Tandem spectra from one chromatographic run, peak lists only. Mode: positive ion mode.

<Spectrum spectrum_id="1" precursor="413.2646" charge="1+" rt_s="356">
<mass_to_charge>91.9226 139.9274 234.8060 288.1232 298.8349 301.1414 354.1763 372.1893 413.2656</mass_to_charge>
<y>54 33 34 639 34 65 123 84 1000</y>
</Spectrum>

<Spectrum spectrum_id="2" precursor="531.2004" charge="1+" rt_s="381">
<mass_to_charge>142.9388 411.2511 531.2006</mass_to_charge>
<y>1000 398 921</y>
</Spectrum>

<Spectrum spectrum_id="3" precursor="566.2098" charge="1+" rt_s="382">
<mass_to_charge>409.2043 427.2161 445.2268 463.2377 525.1838 543.1945 566.2106</mass_to_charge>
<y>123 664 1000 61 589 644 42</y>
</Spectrum>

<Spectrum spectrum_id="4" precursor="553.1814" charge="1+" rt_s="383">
<mass_to_charge>164.9207 455.3135 473.3231 553.1830</mass_to_charge>
<y>1000 171 32 150</y>
</Spectrum>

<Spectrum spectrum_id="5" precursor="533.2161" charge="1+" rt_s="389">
<mass_to_charge>142.9388 413.2667 533.2164</mass_to_charge>
<y>1000 127 207</y>
</Spectrum>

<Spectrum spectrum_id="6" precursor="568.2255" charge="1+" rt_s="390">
<mass_to_charge>393.2103 411.2212 429.2318 447.2424 465.2535 491.1781 509.1888 527.1995 545.2101</mass_to_charge>
<y>259 614 438 374 42 70 156 1000 211</y>
</Spectrum>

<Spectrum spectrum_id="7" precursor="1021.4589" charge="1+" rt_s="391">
<mass_to_charge>142.9388 355.2635 356.2669 373.2740 374.2772 413.2667 515.2041 533.2162</mass_to_charge>
<y>1000 98 45 69 31 199 34 969</y>
</Spectrum>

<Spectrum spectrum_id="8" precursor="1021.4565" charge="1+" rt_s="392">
<mass_to_charge>142.9388 355.2636 356.2660 373.2745 374.2779 413.2672 515.2039 533.2164</mass_to_charge>
<y>911 95 34 71 31 218 39 1000</y>
</Spectrum>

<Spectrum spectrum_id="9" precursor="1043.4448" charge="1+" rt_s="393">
<mass_to_charge>91.9218 142.9389 164.9208 244.8791 262.8883 358.1018 413.2654 434.2755 457.3294 474.4705 488.0751 491.9743 533.2151 653.1586 776.7881 1043.4393</mass_to_charge>
<y>78 510 1000 39 820 35 161 36 62 31 32 33 80 81 32 34</y>
</Spectrum>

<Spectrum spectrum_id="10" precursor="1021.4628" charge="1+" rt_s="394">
<mass_to_charge>91.9219 142.9388 364.0140 413.2662 515.2029 533.2164 551.2189 902.7465</mass_to_charge>
<y>38 935 31 190 44 1000 32 31</y>
</Spectrum>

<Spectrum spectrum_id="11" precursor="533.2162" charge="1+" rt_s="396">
<mass_to_charge>142.9388 413.2668 533.2167</mass_to_charge>
<y>1000 104 302</y>
</Spectrum>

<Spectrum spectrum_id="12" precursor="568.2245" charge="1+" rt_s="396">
<mass_to_charge>393.2102 411.2213 429.2320 447.2426 465.2519 470.2969 488.3069 491.1752 509.1872 527.1993 545.2104 568.2213</mass_to_charge>
<y>301 673 534 395 54 108 204 62 205 1000 245 31</y>
</Spectrum>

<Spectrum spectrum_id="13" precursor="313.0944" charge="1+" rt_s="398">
<mass_to_charge>84.9608 91.9198 91.9249 93.0707 116.0713 119.0860 157.1016 192.9118 193.1012 220.9069 248.9012 266.9113 267.1751 313.0952</mass_to_charge>
<y>55 72 101 50 48 95 54 97 60 70 161 101 125 1000</y>
</Spectrum>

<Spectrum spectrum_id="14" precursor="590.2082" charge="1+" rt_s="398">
<mass_to_charge>393.2127 411.2213 429.2317 433.1987 454.2644 513.1603 531.1703 549.1811 567.1912</mass_to_charge>
<y>53 175 97 37 52 164 311 1000 287</y>
</Spectrum>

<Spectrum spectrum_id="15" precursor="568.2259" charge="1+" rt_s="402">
<mass_to_charge>393.2112 411.2213 429.2317 447.2425 491.1764 509.1897 527.1995 545.2102</mass_to_charge>
<y>390 1000 640 201 123 412 573 485</y>
</Spectrum>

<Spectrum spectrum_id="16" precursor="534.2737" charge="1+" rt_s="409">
<mass_to_charge>344.2228 362.2330 393.2091 411.2209 429.2318 447.2424 465.2531 488.2688 493.2494 511.2593</mass_to_charge>
<y>72 329 39 178 293 805 1000 53 38 71</y>
</Spectrum>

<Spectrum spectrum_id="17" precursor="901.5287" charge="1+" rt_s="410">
<mass_to_charge>393.2102 411.2206 429.2314 447.2426 465.2530 488.2696 511.2563 855.5302 873.5327</mass_to_charge>
<y>45 188 385 889 1000 34 72 466 58</y>
</Spectrum>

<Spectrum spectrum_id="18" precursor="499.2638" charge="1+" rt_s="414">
<mass_to_charge>90.9773 158.9647 226.9518 431.2780 453.2593</mass_to_charge>
<y>430 42 73 415 1000</y>
</Spectrum>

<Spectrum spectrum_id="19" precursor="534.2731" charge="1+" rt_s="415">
<mass_to_charge>262.9238 326.2131 344.2218 362.2329 393.2131 411.2210 429.2314 447.2426 465.2531 483.2623 493.2485 511.2582</mass_to_charge>
<y>48 39 193 836 36 187 281 745 1000 94 89 234</y>
</Spectrum>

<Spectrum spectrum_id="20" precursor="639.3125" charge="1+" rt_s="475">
<mass_to_charge>132.1510 210.0503 211.0585 212.0665 224.0661 254.2773 267.2239 313.1529 315.1680 335.1344 337.1506 347.1338 366.8823 367.3818 593.0565 619.3008 639.3129</mass_to_charge>
<y>31 56 72 294 984 32 32 154 162 1000 366 363 38 35 32 43 363</y>
</Spectrum>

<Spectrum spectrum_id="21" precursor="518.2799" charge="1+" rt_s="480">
<mass_to_charge>395.2253 413.2363 431.2473 449.2578 467.2682 477.2505 495.2646 518.2791</mass_to_charge>
<y>104 658 1000 680 727 113 350 36</y>
</Spectrum>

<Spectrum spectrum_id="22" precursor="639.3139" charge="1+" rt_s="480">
<mass_to_charge>91.9223 210.0501 211.0586 212.0664 224.0660 313.1531 315.1688 335.1344 337.1505 345.1548 347.1342 349.1493 435.2494 619.3069 639.3127</mass_to_charge>
<y>39 63 56 280 1000 193 73 822 274 31 305 30 50 52 347</y>
</Spectrum>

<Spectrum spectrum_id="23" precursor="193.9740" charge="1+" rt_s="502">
<mass_to_charge>80.0770 91.9256 111.9689 129.9791 130.0172 135.0442 141.9703 148.0283 152.9474 170.9581 170.9729</mass_to_charge>
<y>98 112 263 163 381 1000 121 135 172 264 249</y>
</Spectrum>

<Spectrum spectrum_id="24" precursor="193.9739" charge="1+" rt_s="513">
<mass_to_charge>111.9690 112.0070 125.1280 129.9799 130.0170 135.0442 141.9706 147.1948 149.0596 152.9475 158.1058 162.1173 170.9579 170.9727</mass_to_charge>
<y>214 139 112 135 460 1000 294 119 186 460 114 117 390 258</y>
</Spectrum>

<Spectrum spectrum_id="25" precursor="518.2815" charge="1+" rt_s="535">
<mass_to_charge>395.2254 413.2370 431.2473 449.2579 467.2692 472.2743</mass_to_charge>
<y>41 227 539 1000 162 47</y>
</Spectrum>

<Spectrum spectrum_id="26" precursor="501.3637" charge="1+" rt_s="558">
<mass_to_charge>76.8756 193.2289 311.8896 335.2550 383.2888 443.3110 483.3454</mass_to_charge>
<y>54 78 99 115 65 89 1000</y>
</Spectrum>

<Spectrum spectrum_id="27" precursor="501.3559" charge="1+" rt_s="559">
<mass_to_charge>281.1712 483.3450 501.3549</mass_to_charge>
<y>12 236 1000</y>
</Spectrum>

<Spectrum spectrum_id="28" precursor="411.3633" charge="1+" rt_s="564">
<mass_to_charge>81.0706 83.0861 84.0815 95.0861 149.0963 174.1033 175.1121 189.1276 203.1432 348.3259 411.3631</mass_to_charge>
<y>41 37 400 46 775 31 241 1000 150 44 238</y>
</Spectrum>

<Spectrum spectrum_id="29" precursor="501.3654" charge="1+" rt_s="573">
<mass_to_charge>187.0366 228.9548 337.2722 483.3437</mass_to_charge>
<y>167 100 1000 195</y>
</Spectrum>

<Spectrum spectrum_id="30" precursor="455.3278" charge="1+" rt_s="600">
<mass_to_charge>115.0371 363.2869</mass_to_charge>
<y>1000 112</y>
</Spectrum>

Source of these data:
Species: Mus musculus
Acquired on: Q Exactive
Preparation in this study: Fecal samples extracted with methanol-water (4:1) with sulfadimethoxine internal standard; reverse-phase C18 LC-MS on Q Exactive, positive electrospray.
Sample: health: healthy; method: C18 reverse phase, positive ESI, Q Exactive; material: feces; extract: methanol-water (4:1)
Dataset: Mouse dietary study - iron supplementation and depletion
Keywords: Dietary study, iron, metals
